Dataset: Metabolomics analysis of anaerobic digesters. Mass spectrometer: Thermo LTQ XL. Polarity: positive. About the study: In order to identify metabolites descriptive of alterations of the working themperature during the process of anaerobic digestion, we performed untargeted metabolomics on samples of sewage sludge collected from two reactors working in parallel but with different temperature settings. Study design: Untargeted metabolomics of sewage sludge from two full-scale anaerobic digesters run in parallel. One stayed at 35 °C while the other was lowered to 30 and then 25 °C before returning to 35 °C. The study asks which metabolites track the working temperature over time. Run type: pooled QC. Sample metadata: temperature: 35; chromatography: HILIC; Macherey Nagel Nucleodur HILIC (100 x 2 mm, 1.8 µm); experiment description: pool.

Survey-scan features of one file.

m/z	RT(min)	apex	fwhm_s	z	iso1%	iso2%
607.438	7.26	1.0e4	4	-	-	-
302.305	7.28	4.9e4	22	1	20	-
536.326	7.28	2.9e4	17	-	-	-
325.073	7.28	1.9e4	11	-	-	-
164.119	7.28	1.6e4	17	-	-	-
260.222	7.28	1.3e4	27	-	-	-
746.527	7.28	1.0e4	9	-	-	-
414.321	7.29	9.0e3	9	-	-	-
344.315	7.29	8.8e3	16	-	-	-
578.416	7.29	8.3e3	8	-	-	-
165.109	7.31	1.5e5	13	-	-	-
326.066	7.31	1.6e4	25	-	-	-
520.375	7.31	1.1e4	5	-	-	-
630.442	7.32	1.7e4	10	-	-	-
688.482	7.32	1.2e4	6	-	-	-
218.211	7.34	4.5e4	13	-	-	-
562.342	7.34	1.7e4	27	-	-	-
370.331	7.34	1.4e4	21	-	-	-
429.317	7.34	1.4e4	11	-	-	-
362.326	7.34	1.0e4	12	-	-	-
150.094	7.34	9.5e3	30	-	-	-
288.253	7.35	1.3e5	17	1	13	-
244.263	7.35	4.6e4	11	-	-	-
364.091	7.35	2.2e4	5	-	-	-
526.430	7.35	8.5e3	15	-	-	-
564.358	7.37	7.5e4	21	-	-	-
585.287	7.38	2.9e4	19	1	32	-
118.086	7.38	2.5e4	15	-	-	-
247.209	7.38	2.5e4	24	-	-	-
204.141	7.38	1.3e4	9	-	-	-
269.099	7.38	1.1e4	9	-	-	-
262.201	7.40	1.4e4	14	-	-	-
278.212	7.40	8.9e3	5	-	-	-
279.159	7.41	1.3e4	18	-	-	-
572.400	7.43	2.0e4	9	-	-	-
325.072	7.43	1.4e4	9	-	-	-
245.266	7.43	1.0e4	9	-	-	-
228.268	7.43	9.8e3	8	-	-	-
81.044	7.43	9.1e3	11	-	-	-
246.206	7.44	1.7e5	27	-	-	-
166.113	7.44	1.3e4	35	-	-	-
368.028	7.44	1.2e4	6	-	-	-
565.361	7.46	2.3e4	13	-	-	-
69.044	7.46	9.4e3	13	-	-	-
334.295	7.47	8.5e4	6	1	22	-
200.237	7.47	2.5e4	7	-	-	-
258.279	7.47	1.4e4	15	-	-	-
140.001	7.49	3.0e4	18	-	-	-
502.286	7.49	1.5e4	23	-	-	-
302.269	7.49	1.4e4	12	-	-	-
704.503	7.49	9.2e3	9	-	-	-
186.221	7.50	2.1e4	11	-	-	-
321.152	7.50	1.8e4	21	-	-	-
391.283	7.50	1.1e4	8	-	-	-
756.436	7.50	9.0e3	7	-	-	-
195.087	7.50	8.7e3	4	-	-	-
316.196	7.52	2.3e4	19	-	-	-
456.316	7.52	1.3e4	15	-	-	-
514.357	7.52	1.3e4	17	-	-	-
124.095	7.52	8.6e3	7	-	-	-
146.094	7.55	2.5e4	5	-	-	-
325.073	7.55	2.2e4	6	-	-	-
699.488	7.55	1.6e4	11	-	-	-
720.472	7.55	1.2e4	11	-	-	-
580.352	7.56	2.3e4	30	-	-	-
274.237	7.56	1.5e4	15	-	-	-
608.384	7.57	6.9e4	25	-	-	-
629.314	7.57	3.2e4	24	-	-	-
337.126	7.57	2.0e4	31	-	-	-
398.274	7.57	1.5e4	5	-	-	-
376.226	7.57	1.2e4	8	-	-	-
146.980	7.57	1.2e4	13	-	-	-
704.497	7.57	9.8e3	4	-	-	-
601.282	7.57	9.7e3	11	-	-	-
136.940	7.57	8.2e3	5	-	-	-
359.247	7.59	3.3e4	10	-	-	-
114.091	7.59	2.3e4	7	-	-	-
403.229	7.59	1.6e4	11	-	-	-
165.109	7.60	1.8e5	18	-	-	-
286.274	7.60	7.5e4	8	1	14	-
359.239	7.60	6.8e4	16	-	-	-
288.117	7.60	2.1e4	17	-	-	-
363.227	7.60	1.5e4	12	-	-	-
212.087	7.60	1.5e4	10	-	-	-
60.044	7.62	2.6e5	22	-	-	-
155.154	7.62	1.4e4	14	-	-	-
326.065	7.62	1.2e4	5	-	-	-
99.091	7.62	9.2e3	11	-	-	-
146.099	7.62	8.3e3	9	-	-	-
609.388	7.63	3.1e4	10	-	-	-
146.093	7.63	2.7e4	11	-	-	-
178.125	7.63	1.5e4	14	-	-	-
323.207	7.63	9.4e3	7	-	-	-
279.170	7.65	8.3e4	12	1	13	-
345.188	7.65	2.0e4	19	-	-	-
319.115	7.66	6.1e4	27	-	-	-
390.357	7.66	2.1e4	6	-	-	-
606.368	7.66	2.0e4	21	-	-	-
297.126	7.66	1.5e4	11	-	-	-
158.996	7.66	1.0e4	8	-	-	-
